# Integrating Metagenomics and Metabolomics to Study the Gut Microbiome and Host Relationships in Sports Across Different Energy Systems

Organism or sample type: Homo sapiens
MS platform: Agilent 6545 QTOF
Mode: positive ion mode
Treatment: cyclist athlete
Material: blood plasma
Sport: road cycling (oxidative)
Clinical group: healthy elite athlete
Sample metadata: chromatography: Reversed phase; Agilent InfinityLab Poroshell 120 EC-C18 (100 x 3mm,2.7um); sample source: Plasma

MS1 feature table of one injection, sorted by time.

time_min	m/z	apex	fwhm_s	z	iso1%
10.30	1087.325	1.2e3	31	-	-
10.32	357.279	4.6e3	4	-	-
10.32	282.279	2.8e3	5	-	-
10.32	311.259	1.3e3	7	-	-
10.33	512.335	5.0e3	5	-	-
10.33	476.278	1.8e3	7	-	-
10.33	230.248	1.6e3	12	-	-
10.33	97.007	1.4e3	6	-	-
10.35	123.117	1.2e3	41	-	-
10.36	228.269	1.8e3	20	-	-
10.36	480.310	1.1e3	4	-	-
10.38	516.306	2.8e3	4	-	-
10.38	120.023	1.2e3	16	-	-
10.40	500.278	4.9e3	4	-	-
10.40	382.272	4.4e3	4	-	-
10.40	284.295	1.9e3	6	-	-
10.41	135.044	4.7e3	96	-	-
10.41	374.326	1.6e3	4	-	-
10.41	141.113	1.3e3	15	-	-
10.41	300.324	1.1e3	6	-	-
10.43	242.285	2.0e3	7	-	-
10.43	102.947	1.5e3	14	-	-
10.43	1079.192	1.1e3	9	-	-
10.45	564.306	2.9e3	5	-	-
10.45	641.240	1.3e3	5	-	-
10.46	476.277	5.2e3	4	1	40
10.46	77.039	3.6e3	6	-	-
10.46	298.311	3.4e3	4	-	-
10.46	360.330	1.6e3	4	-	-
10.48	415.213	2.0e3	7	-	-
10.48	105.044	1.4e3	9	-	-
10.50	506.323	1.9e3	6	-	-
10.51	255.138	3.5e3	5	-	-
10.51	104.107	3.4e3	12	-	-
10.51	300.290	2.1e3	4	-	-
10.51	314.306	1.8e3	11	-	-
10.53	258.280	7.6e3	6	1	27
10.53	360.348	7.2e3	5	-	-
10.53	272.296	5.9e3	4	-	-
10.53	540.308	3.6e3	4	-	-
10.53	509.337	2.4e3	5	-	-
10.53	151.039	2.2e3	4	-	-
10.53	560.290	2.1e3	4	-	-
10.53	229.086	2.0e3	5	-	-
10.55	337.275	2.7e3	5	-	-
10.56	305.118	6.6e3	5	1	25
10.56	478.266	1.3e3	5	-	-
10.56	327.099	1.3e3	5	-	-
10.58	311.258	1.8e3	6	-	-
10.60	344.280	2.6e3	5	1	19
10.63	536.294	5.8e3	4	-	-
10.63	593.243	4.7e3	4	1	48
10.63	661.230	2.9e3	4	-	-
10.63	651.199	2.7e3	4	-	-
10.63	476.314	2.3e3	6	-	-
10.63	125.000	1.8e3	5	-	-
10.63	614.270	1.8e3	3	-	-
10.63	324.218	1.4e3	5	-	-
10.63	839.326	1.4e3	4	-	-
10.63	578.276	1.1e3	5	-	-
10.65	299.140	7.9e3	4	-	-
10.65	585.270	7.5e3	4	1	26
10.65	632.275	5.0e3	5	-	-
10.65	584.263	4.2e3	3	-	-
10.65	532.280	4.1e3	4	1	35
10.65	583.213	3.5e3	5	1	42
10.65	604.283	2.4e3	4	-	-
10.65	548.244	1.9e3	4	-	-
10.65	361.275	1.9e3	8	-	-
10.65	641.172	1.8e3	4	-	-
10.65	457.234	1.7e3	6	-	-
10.65	583.256	1.3e3	5	-	-
10.66	297.084	1.3e3	7	-	-
10.68	223.064	5.2e3	4	-	-
10.68	281.051	4.3e3	4	-	-
10.68	225.043	2.4e3	8	-	-
10.70	282.280	1.6e3	4	-	-
10.70	112.100	1.4e3	23	-	-
10.71	416.317	1.7e3	4	-	-
10.73	105.033	3.4e3	5	-	-
10.73	544.340	2.9e3	4	1	43
10.73	422.328	2.6e3	11	-	-
10.74	353.267	1.1e3	19	-	-
10.76	296.296	3.7e3	4	-	-
10.76	412.322	2.6e3	5	1	39
10.78	257.227	1.8e3	4	-	-
10.78	117.935	1.8e3	12	-	-
10.78	369.351	1.1e3	51	-	-
10.79	121.072	1.2e3	41	-	-
10.79	121.028	1.2e3	35	-	-
10.81	338.342	3.1e3	36	1	38
10.86	295.227	4.5e3	6	1	23
10.86	269.117	4.5e3	4	-	-
10.86	277.216	2.4e3	5	-	-
10.88	200.201	2.5e3	5	-	-
10.88	409.220	2.4e3	5	-	-
10.88	242.285	1.5e3	7	-	-
10.89	609.230	6.4e3	5	1	48
10.89	502.329	5.8e3	5	-	-
10.89	526.293	5.0e3	5	-	-
10.89	483.249	4.0e3	4	-	-
10.89	630.298	3.9e3	4	-	-
10.89	385.275	3.6e3	5	-	-
10.89	658.292	3.1e3	4	1	31
10.89	574.259	3.1e3	4	-	-
10.89	642.247	2.6e3	4	-	-
10.89	829.318	2.2e3	4	-	-
10.89	677.217	2.0e3	4	1	59
10.89	865.344	2.0e3	4	-	-
10.89	240.100	1.6e3	4	-	-
10.89	588.313	1.5e3	5	-	-
10.89	667.186	1.5e3	4	-	-
10.89	585.374	1.4e3	41	-	-
10.89	674.267	1.2e3	5	-	-
10.91	562.309	7.2e3	4	1	43
10.91	780.553	3.0e3	16	-	-
10.91	640.286	2.5e3	4	-	-
10.91	687.245	2.2e3	4	1	53
10.91	622.265	2.2e3	5	-	-
10.91	625.245	1.8e3	4	-	-
10.91	585.252	1.7e3	4	-	-
10.91	536.283	1.6e3	4	-	-
10.91	612.233	1.4e3	4	-	-
10.91	805.555	1.4e3	9	-	-
10.93	524.294	2.7e3	4	-	-
10.93	627.296	1.8e3	4	-	-
10.93	581.242	1.7e3	4	-	-
10.93	621.304	1.4e3	5	-	-
10.93	643.283	1.3e3	5	-	-
10.93	585.281	1.2e3	6	-	-
10.94	582.295	3.3e3	5	-	-
10.94	590.321	2.2e3	3	-	-
10.94	649.235	1.1e3	4	-	-
10.96	223.133	7.2e3	3	-	-
10.96	643.258	3.8e3	5	-	-
10.96	633.229	2.2e3	4	-	-
10.96	586.309	2.1e3	4	-	-
10.96	526.331	1.4e3	4	-	-
11.01	494.325	7.6e3	5	1	30
11.03	397.310	1.8e3	5	-	-
11.03	219.175	1.6e3	5	-	-
11.04	293.175	3.9e3	4	-	-
11.06	460.284	3.9e3	4	-	-
11.06	224.129	3.9e3	75	-	-
11.07	500.275	6.4e3	4	-	-
11.07	385.274	2.9e3	4	1	32
11.07	107.085	1.5e3	7	-	-
11.09	361.275	7.8e3	5	-	-
11.09	508.340	5.7e3	5	1	36
11.09	256.301	2.4e3	7	-	-
11.11	590.321	7.8e3	4	1	46
11.11	625.245	2.4e3	8	-	-
11.11	610.236	2.3e3	9	-	-
11.11	642.247	2.0e3	8	-	-
11.11	829.319	2.0e3	4	-	-
11.11	484.282	1.9e3	5	-	-
11.11	606.296	1.8e3	4	-	-
11.11	302.216	1.4e3	6	-	-
11.11	612.233	1.4e3	8	-	-
11.12	281.296	6.7e3	5	1	24
11.12	1083.639	5.1e3	4	1	67
11.12	483.249	4.3e3	6	-	-
11.12	637.419	3.7e3	4	1	39
11.12	817.957	3.0e3	4	-	-
11.12	615.262	2.9e3	6	-	-
11.12	591.264	2.2e3	5	-	-
11.12	807.338	1.8e3	4	-	-
11.12	617.263	1.5e3	6	-	-
11.12	263.238	1.3e3	9	-	-
11.12	622.265	1.1e3	7	-	-
11.14	1077.630	7.5e3	4	-	-
11.14	806.463	7.4e3	4	2	129
11.14	125.000	7.3e3	5	-	-
11.14	574.260	6.4e3	6	1	36
11.14	258.111	6.1e3	5	-	-
11.14	539.314	5.6e3	4	-	-
11.14	808.468	5.2e3	4	2	85
11.14	865.343	4.8e3	6	1	46
11.14	531.325	4.8e3	5	2	62
11.14	790.992	4.4e3	4	2	124
11.14	604.292	2.8e3	6	-	-
11.14	588.314	2.7e3	6	-	-
11.14	240.100	2.2e3	5	-	-
11.14	578.257	2.2e3	4	-	-
11.14	532.823	2.2e3	4	-	-
11.14	589.317	2.0e3	4	-	-
11.14	166.063	1.8e3	3	-	-
11.14	312.029	1.6e3	5	-	-
11.14	712.328	1.5e3	5	-	-
11.16	1090.631	7.4e3	4	2	74
11.16	818.964	7.2e3	4	1	56
11.16	1074.657	7.2e3	5	2	104
11.16	803.987	5.9e3	4	2	97
11.16	815.986	4.5e3	4	2	57
11.16	558.797	3.9e3	4	-	-
11.16	1087.159	3.8e3	4	-	-
11.16	802.990	3.1e3	5	2	86
11.16	830.963	3.0e3	4	-	-
11.16	561.299	2.8e3	4	-	-
11.16	1071.144	1.9e3	4	-	-
